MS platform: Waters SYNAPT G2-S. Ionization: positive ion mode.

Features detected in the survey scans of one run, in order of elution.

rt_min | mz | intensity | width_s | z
21.34 | 562.314 | 3.4e2 | 6 | -
21.35 | 490.411 | 6.7e2 | 19 | -
21.35 | 329.252 | 5.8e2 | 3 | -
21.35 | 424.392 | 3.7e2 | 3 | -
21.35 | 395.766 | 6.2e2 | 2 | -
21.35 | 347.313 | 4.0e2 | 9 | -
21.35 | 373.259 | 6.5e2 | 1 | -
21.35 | 382.291 | 6.0e2 | 8 | -
21.35 | 537.378 | 3.5e2 | 4 | -
21.36 | 373.100 | 4.8e2 | 10 | -
21.37 | 372.754 | 6.6e2 | 2 | -
21.37 | 304.301 | 5.6e2 | 15 | -
21.37 | 445.121 | 4.4e2 | 13 | 1
21.37 | 332.230 | 3.8e2 | 2 | -
21.39 | 549.331 | 6.8e2 | 13 | -
21.39 | 452.817 | 3.8e2 | 1 | -
21.39 | 283.264 | 6.3e2 | 4 | -
21.39 | 657.216 | 4.7e2 | 2 | -
21.41 | 552.377 | 3.7e2 | 5 | -
21.41 | 427.409 | 3.7e2 | 5 | -
21.41 | 606.469 | 3.5e2 | 6 | -
21.41 | 550.317 | 6.7e2 | 9 | -
21.41 | 544.305 | 4.2e2 | 8 | -
21.41 | 472.285 | 4.0e2 | 1 | -
21.41 | 395.101 | 4.0e2 | 2 | -
21.42 | 370.294 | 5.4e2 | 2 | -
21.42 | 426.077 | 5.1e2 | 3 | -
21.42 | 424.389 | 4.0e2 | 5 | -
21.42 | 510.336 | 3.5e2 | 2 | -
21.42 | 283.049 | 3.5e2 | 3 | -
21.42 | 388.255 | 6.6e2 | 2 | -
21.42 | 381.803 | 5.3e2 | 5 | -
21.42 | 485.279 | 4.0e2 | 3 | -
21.42 | 589.383 | 3.5e2 | 2 | -
21.42 | 581.154 | 3.4e2 | 6 | 1
21.43 | 382.291 | 4.3e2 | 4 | -
21.43 | 170.131 | 4.2e2 | 3 | -
21.43 | 404.306 | 5.4e2 | 4 | 1
21.43 | 451.823 | 3.5e2 | 6 | -
21.44 | 329.317 | 4.4e2 | 4 | -
